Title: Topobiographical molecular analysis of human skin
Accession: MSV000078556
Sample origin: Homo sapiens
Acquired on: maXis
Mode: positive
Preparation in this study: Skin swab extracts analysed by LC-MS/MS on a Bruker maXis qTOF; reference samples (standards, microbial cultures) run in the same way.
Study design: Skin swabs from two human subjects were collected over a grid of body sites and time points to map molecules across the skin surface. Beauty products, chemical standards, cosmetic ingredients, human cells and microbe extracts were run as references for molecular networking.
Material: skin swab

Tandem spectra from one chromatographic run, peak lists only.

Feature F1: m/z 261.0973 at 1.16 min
#Product m/z;relative abundance %
113.042;47
113.058;51
123.109;47
125.094;47
145.120;58
150.981;49
157.085;51
160.906;60
166.086;51
177.043;44
209.071;44
211.082;51
219.062;51
235.079;56
238.131;53
241.045;60
243.233;100
245.067;49
251.122;53
251.153;47
259.120;73
259.152;49

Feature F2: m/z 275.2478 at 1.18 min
#Product m/z;relative abundance %
125.096;7
145.125;9
166.163;7
167.988;9
179.984;8
183.013;7
201.954;9
209.114;7
221.115;7
233.025;7
236.939;8
237.214;7
241.106;5
257.247;100
258.242;12
259.107;7
265.087;11

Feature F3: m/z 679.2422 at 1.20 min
#Product m/z;relative abundance %
150.061;6
162.027;5
163.074;6
237.043;6
326.153;6
337.104;60
338.105;24
339.112;9
343.155;6
344.153;6
361.215;6
365.133;100
366.137;23
367.137;13
467.066;6
507.984;7
620.199;6

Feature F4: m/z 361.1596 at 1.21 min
#Product m/z;relative abundance %
105.032;49
106.037;6
163.074;100
164.077;13

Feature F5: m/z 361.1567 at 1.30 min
#Product m/z;relative abundance %
105.032;46
106.035;4
163.073;100
164.076;13
165.079;7

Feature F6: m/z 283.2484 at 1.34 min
#Product m/z;relative abundance %
105.030;80
107.083;50
111.075;65
143.108;70
150.132;65
163.146;55
180.147;55
187.154;52
187.173;90
189.128;55
191.138;52
197.009;55
223.238;62
226.232;55
233.199;55
236.092;55
243.229;55
247.240;62
265.104;62
265.252;100
281.169;55
281.246;52

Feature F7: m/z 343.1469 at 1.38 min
#Product m/z;relative abundance %
91.050;5
105.033;43
106.035;10
117.074;7
123.041;5
162.108;6
163.073;100
164.078;14
165.081;6
183.100;5
235.051;6
303.204;5
305.285;5
315.043;5
323.087;6
341.084;5

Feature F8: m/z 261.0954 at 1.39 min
#Product m/z;relative abundance %
109.101;40
125.095;100
127.109;48
132.100;64
132.956;46
137.135;52
145.010;46
166.079;40
191.022;42
195.111;66
201.096;40
207.141;56
209.150;70
214.936;72
215.055;54
235.084;44
241.082;50
242.031;60
243.034;74
244.119;56
248.074;42
249.046;52

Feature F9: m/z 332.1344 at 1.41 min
#Product m/z;relative abundance %
105.032;23
106.034;5
149.058;100
150.060;16

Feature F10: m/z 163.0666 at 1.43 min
#Product m/z;relative abundance %
96.061;5
99.042;4
105.032;100
106.020;5
118.048;5
120.027;4
123.078;4
139.051;4
139.981;5
141.063;6
143.048;4
146.096;5
146.994;5
148.020;5

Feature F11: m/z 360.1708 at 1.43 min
#Product m/z;relative abundance %
105.032;38
163.073;100
164.078;16

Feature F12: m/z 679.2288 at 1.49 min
#Product m/z;relative abundance %
105.033;7
106.039;8
150.061;5
163.072;11
261.128;6
315.131;6
335.155;8
337.104;43
337.192;5
338.103;12
339.130;5
343.140;5
365.133;100
366.138;20
367.139;7
425.232;5
451.296;6
561.990;5
592.889;7

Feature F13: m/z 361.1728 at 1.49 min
#Product m/z;relative abundance %
105.032;34
106.036;10
138.941;4
163.074;100
164.076;11
165.080;6

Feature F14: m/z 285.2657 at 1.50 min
#Product m/z;relative abundance %
95.086;37
103.075;59
107.084;66
117.092;77
118.080;39
122.105;63
123.120;37
125.095;36
125.126;34
131.106;67
139.110;76
143.117;39
147.125;37
163.146;53
172.108;36
183.099;100
195.168;47
201.182;80
243.228;44
255.049;36
257.248;53
283.153;56

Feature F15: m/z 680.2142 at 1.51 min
#Product m/z;relative abundance %
183.097;5
235.909;5
243.096;8
315.001;5
337.103;49
338.105;14
365.134;100
365.236;5
366.034;4
366.099;5
366.139;34
367.144;8
553.487;5
574.964;6
584.986;5
610.498;4
623.278;4

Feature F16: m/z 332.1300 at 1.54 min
#Product m/z;relative abundance %
105.032;30
106.035;8
119.047;4
149.057;100
150.061;13
274.081;5

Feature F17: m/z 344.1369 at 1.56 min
#Product m/z;relative abundance %
105.032;52
106.036;5
149.060;6
152.075;6
163.073;100
164.077;11
165.075;5
219.171;4
223.109;4
225.043;4
225.145;4
280.210;6
327.252;5
339.167;5

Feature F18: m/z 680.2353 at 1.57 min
#Product m/z;relative abundance %
130.992;5
179.009;5
197.012;7
242.015;6
279.161;6
317.012;6
327.073;5
337.102;45
338.105;11
338.815;5
339.095;5
365.071;5
365.134;100
366.137;18
366.943;5
367.138;4
369.052;5
392.876;6
407.050;5
425.284;5
489.061;5
611.569;6

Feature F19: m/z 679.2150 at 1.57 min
#Product m/z;relative abundance %
325.034;4
337.102;81
338.105;9
346.115;4
365.134;100
366.136;22
367.141;5

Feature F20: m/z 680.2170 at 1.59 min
#Product m/z;relative abundance %
163.069;5
261.105;5
337.102;64
338.103;10
339.112;4
365.134;100
366.135;20
367.137;6

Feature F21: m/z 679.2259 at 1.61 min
#Product m/z;relative abundance %
337.104;60
338.105;19
338.234;4
365.133;100
366.139;32
367.140;4
383.090;4
538.999;4

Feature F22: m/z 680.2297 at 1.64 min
#Product m/z;relative abundance %
105.032;5
280.127;6
296.967;5
301.076;6
302.972;5
312.100;5
337.102;55
337.152;5
338.040;6
338.104;16
361.177;5
365.134;100
366.139;24
366.776;5
367.143;6
413.166;6
485.042;5
543.296;6
624.966;5

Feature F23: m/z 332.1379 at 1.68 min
#Product m/z;relative abundance %
105.033;25
127.143;4
129.090;4
149.058;100
150.060;10
151.063;5
159.063;4
167.064;6

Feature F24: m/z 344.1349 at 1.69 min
#Product m/z;relative abundance %
105.032;24
106.034;4
163.073;100
164.076;12

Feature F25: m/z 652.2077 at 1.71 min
#Product m/z;relative abundance %
163.077;9
227.055;7
301.114;8
309.165;5
313.207;6
337.102;100
338.103;21
339.103;14
353.081;7
366.116;6
413.199;7
472.954;6
545.504;6

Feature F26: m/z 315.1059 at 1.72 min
#Product m/z;relative abundance %
105.032;19
106.034;6
145.098;5
149.058;100
150.062;10
157.080;4
177.089;48
178.093;15

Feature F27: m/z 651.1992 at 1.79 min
#Product m/z;relative abundance %
217.071;5
241.045;5
250.907;5
301.148;5
307.150;5
322.055;5
337.103;100
338.106;36
339.109;12
340.101;5
345.061;5
365.141;4
421.961;5
423.961;5
438.135;5
441.224;5
524.403;5

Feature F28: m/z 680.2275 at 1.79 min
#Product m/z;relative abundance %
178.063;4
179.004;5
337.103;73
338.105;13
339.116;5
365.135;100
366.134;22
367.138;4
421.125;4
595.447;5
613.444;5

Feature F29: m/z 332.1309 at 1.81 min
#Product m/z;relative abundance %
101.970;4
105.033;41
106.039;6
122.028;4
124.097;5
130.069;5
133.048;5
135.117;4
149.058;100
150.059;22
200.097;5
246.071;5
251.039;5
254.992;5
294.014;6
295.192;5
299.057;4
311.131;4
313.202;4

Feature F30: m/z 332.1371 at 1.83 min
#Product m/z;relative abundance %
105.033;24
106.034;5
149.058;100
150.062;13
315.114;5

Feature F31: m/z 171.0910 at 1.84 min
#Product m/z;relative abundance %
109.106;45
110.035;40
111.005;35
113.008;33
113.059;38
114.988;32
116.050;35
132.024;57
137.958;38
139.039;40
141.052;95
142.056;35
151.052;33
151.074;47
152.050;38
152.104;35
153.089;35
155.064;37
155.106;100
156.068;35
165.089;37
169.045;65

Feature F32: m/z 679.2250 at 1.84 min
#Product m/z;relative abundance %
105.032;4
163.072;7
196.014;4
296.139;4
337.103;50
337.156;5
338.110;9
365.133;100
366.135;15
596.437;4

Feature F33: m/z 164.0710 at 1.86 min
#Product m/z;relative abundance %
91.054;7
105.032;100
106.037;8
108.077;5
116.051;4
117.088;8
119.083;5
130.042;4
134.029;5
142.056;5
145.026;4
147.030;5
149.115;4

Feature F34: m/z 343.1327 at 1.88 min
#Product m/z;relative abundance %
98.980;5
105.003;6
105.032;35
106.036;9
125.058;5
131.083;6
141.100;5
149.055;5
163.073;100
164.076;13
173.131;5
181.048;8
186.135;5
187.143;5
189.991;6
236.086;6
261.028;4
268.002;5
270.053;4
273.114;5
289.214;5
299.198;5

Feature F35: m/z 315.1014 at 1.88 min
#Product m/z;relative abundance %
105.032;50
143.082;6
149.058;100
150.060;7
155.106;7
177.089;34
178.091;16
205.191;6
222.083;8
222.996;6
227.088;5
244.079;6
257.025;6
277.071;6
283.049;6
290.276;6
302.070;6
313.162;7

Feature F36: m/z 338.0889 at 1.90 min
#Product m/z;relative abundance %
105.032;75
130.983;72
149.089;66
163.077;100
210.087;59
223.056;69
228.995;63
237.021;66
275.258;72
289.025;69
295.069;66
317.033;69

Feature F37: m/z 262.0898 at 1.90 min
#Product m/z;relative abundance %
105.031;49
113.057;100
114.059;44
115.114;42
123.078;44
141.027;62
168.078;49
172.097;42
197.113;47
209.134;49
209.154;44
210.124;60
215.087;64
221.038;47
222.151;42
225.109;51
227.085;60
227.162;38
237.944;44
251.080;56
260.110;42
260.184;42

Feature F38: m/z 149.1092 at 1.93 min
#Product m/z;relative abundance %
105.033;100
113.970;10
121.027;13
123.041;12
128.165;11
129.074;14
132.954;10
140.030;14

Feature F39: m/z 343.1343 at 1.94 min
#Product m/z;relative abundance %
105.033;32
163.074;100
164.077;10
189.123;4
338.161;4

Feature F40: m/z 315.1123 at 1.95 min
#Product m/z;relative abundance %
105.033;22
149.058;100
150.062;18
171.149;4
177.089;43
178.094;9
257.242;6

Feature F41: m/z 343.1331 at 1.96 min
#Product m/z;relative abundance %
98.974;5
105.032;51
111.007;4
135.043;4
137.056;4
163.073;100
164.076;24
165.079;4
171.097;4
222.083;5

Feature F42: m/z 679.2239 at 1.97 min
#Product m/z;relative abundance %
110.071;4
178.063;5
243.059;5
243.093;4
301.014;5
301.069;5
302.077;4
319.196;5
331.102;5
337.101;57
338.073;4
338.106;9
354.012;4
365.134;100
366.137;29
367.142;9
418.042;5
499.146;4
535.134;4
551.067;5
591.149;6
592.192;4

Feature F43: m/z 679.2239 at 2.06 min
#Product m/z;relative abundance %
337.102;48
338.105;12
365.134;100
366.135;31
367.138;7

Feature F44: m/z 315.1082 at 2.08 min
#Product m/z;relative abundance %
105.032;49
105.064;5
106.035;6
107.044;5
133.066;6
149.058;100
150.061;21
151.035;10
151.074;7
159.037;6
160.070;5
167.069;6
171.097;9
177.089;35
194.058;11
212.054;6
237.061;6
243.049;6
264.101;6
270.246;6
281.100;10
301.131;6

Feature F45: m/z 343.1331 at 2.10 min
#Product m/z;relative abundance %
105.033;22
163.073;100
164.077;10

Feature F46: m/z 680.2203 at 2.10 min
#Product m/z;relative abundance %
145.082;4
163.074;5
337.103;55
338.105;12
349.106;4
365.134;100
366.135;19
367.140;6
401.191;4

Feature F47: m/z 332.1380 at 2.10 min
#Product m/z;relative abundance %
105.032;17
137.061;4
149.058;100
150.063;21
167.069;7
171.098;5
251.080;4
267.063;4
277.143;5
303.118;5
315.123;15
316.121;5

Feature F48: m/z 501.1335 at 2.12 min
#Product m/z;relative abundance %
110.033;34
137.059;100
145.043;37
151.071;34
153.057;44
184.096;34
185.079;35
205.128;35
216.837;37
251.137;44
261.110;89
262.109;50
275.155;34
289.139;37
297.101;37
303.117;34
341.874;39
343.092;50
349.062;35
415.651;37
431.411;35
469.321;37

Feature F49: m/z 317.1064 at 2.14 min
#Product m/z;relative abundance %
105.032;53
131.053;11
149.058;100
150.062;27
151.071;10
159.115;8
164.994;8
167.144;9
171.098;61
177.051;10
177.089;44
178.091;8
181.044;8
181.084;11
185.079;10
188.077;8
193.122;9
206.055;9
209.080;11
282.079;10
291.029;9
299.216;9

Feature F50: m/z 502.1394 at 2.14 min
#Product m/z;relative abundance %
98.976;27
115.982;26
137.059;100
164.079;21
183.064;24
187.095;28
243.090;21
245.043;26
267.115;23
267.149;20
278.064;21
284.121;31
299.102;23
319.072;22
344.109;22
347.196;21
364.093;21
382.067;22
422.166;21
423.151;22
443.319;24
495.165;21

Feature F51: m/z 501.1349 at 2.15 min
#Product m/z;relative abundance %
101.947;66
123.058;53
133.064;63
137.057;100
165.061;76
185.074;66
187.090;61
192.912;55
234.107;61
261.075;63
261.106;76
267.124;58
271.094;58
291.090;55
303.069;71
307.143;55
315.121;68
350.106;55
352.122;82
384.161;76
396.134;66
498.150;71

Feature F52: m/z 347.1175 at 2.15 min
#Product m/z;relative abundance %
107.042;6
111.045;7
127.038;6
139.039;13
153.053;35
154.061;17
155.034;6
170.057;9
173.096;9
181.058;7
185.079;100
186.082;31
198.074;6
215.102;6
219.059;7
221.044;7
268.071;6
277.074;8
283.076;6
324.145;6
329.164;7
331.217;7

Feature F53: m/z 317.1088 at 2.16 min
#Product m/z;relative abundance %
105.032;27
106.039;15
135.080;7
149.058;100
150.061;16
163.034;6
171.099;41
172.108;6
177.090;56
179.029;6
183.064;7
203.072;6
209.078;12
217.036;6
221.085;6
226.118;7
235.103;8
263.090;6
264.085;6
281.010;6
281.097;7
315.201;9

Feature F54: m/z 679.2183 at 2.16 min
#Product m/z;relative abundance %
165.073;4
183.099;5
191.061;5
193.047;4
233.098;5
243.102;4
265.130;4
291.022;5
296.019;5
337.102;61
338.105;24
340.204;5
365.134;100
366.137;44
367.143;7
376.986;5
443.692;5
465.671;5
467.260;4
478.236;4
492.033;4
498.138;5

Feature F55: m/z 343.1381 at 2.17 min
#Product m/z;relative abundance %
105.032;44
106.038;5
111.041;5
125.057;5
132.977;4
139.037;4
163.006;7
163.073;100
164.078;15
177.104;4
180.878;4
181.048;7
184.069;5
185.081;7
190.032;4
203.052;4
211.143;5
233.038;5
238.005;5
268.077;6
311.191;6
341.162;5

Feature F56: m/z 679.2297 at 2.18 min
#Product m/z;relative abundance %
170.056;4
236.070;4
277.021;4
315.136;4
337.103;59
337.163;5
338.108;15
365.134;100
366.137;21
367.140;5
452.657;4
575.146;4

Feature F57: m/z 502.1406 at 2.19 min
#Product m/z;relative abundance %
125.056;78
140.985;78
143.113;70
149.142;78
177.046;74
181.047;100
185.074;78
198.027;70
223.983;81
261.106;63
327.048;78
337.116;93
443.298;100
457.143;74
470.252;85
473.102;74
499.168;93

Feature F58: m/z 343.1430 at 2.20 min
#Product m/z;relative abundance %
105.031;37
133.082;5
163.073;100
164.080;16
215.099;5
327.200;6

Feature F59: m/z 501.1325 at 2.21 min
#Product m/z;relative abundance %
135.974;42
138.026;37
153.052;35
165.051;35
167.075;40
187.097;40
219.115;40
261.106;100
262.116;40
266.144;37
278.111;35
283.140;53
308.046;42
312.125;43
359.103;35
365.135;35
368.087;38
408.110;48
426.068;38
446.859;43
463.062;42
499.222;43

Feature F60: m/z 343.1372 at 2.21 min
#Product m/z;relative abundance %
105.032;39
106.035;9
149.070;5
153.055;5
163.074;100
164.076;17
169.090;5
173.092;5
179.002;5
180.083;5
185.079;5
186.081;5
195.047;5
197.116;5
273.068;5
277.091;5
283.183;5
300.018;5
302.302;6
327.202;7
328.232;6
336.120;6

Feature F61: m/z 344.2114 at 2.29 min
#Product m/z;relative abundance %
105.032;23
133.084;7
151.064;5
163.074;100
164.076;20
177.106;7
177.952;5
221.138;6
236.086;5
285.110;5
327.199;18
328.205;5

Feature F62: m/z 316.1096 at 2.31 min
#Product m/z;relative abundance %
105.033;16
106.035;7
149.058;100
150.062;20
177.089;19
195.080;5
283.113;4
283.150;6
299.190;5

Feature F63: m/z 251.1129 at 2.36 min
#Product m/z;relative abundance %
95.081;55
107.050;41
114.037;49
115.053;59
131.084;84
137.984;43
141.068;47
156.108;47
161.135;51
163.077;45
167.100;51
175.152;43
178.122;59
184.056;45
185.052;45
217.101;43
218.063;57
231.111;43
233.068;47
233.156;49
249.071;71
249.109;100
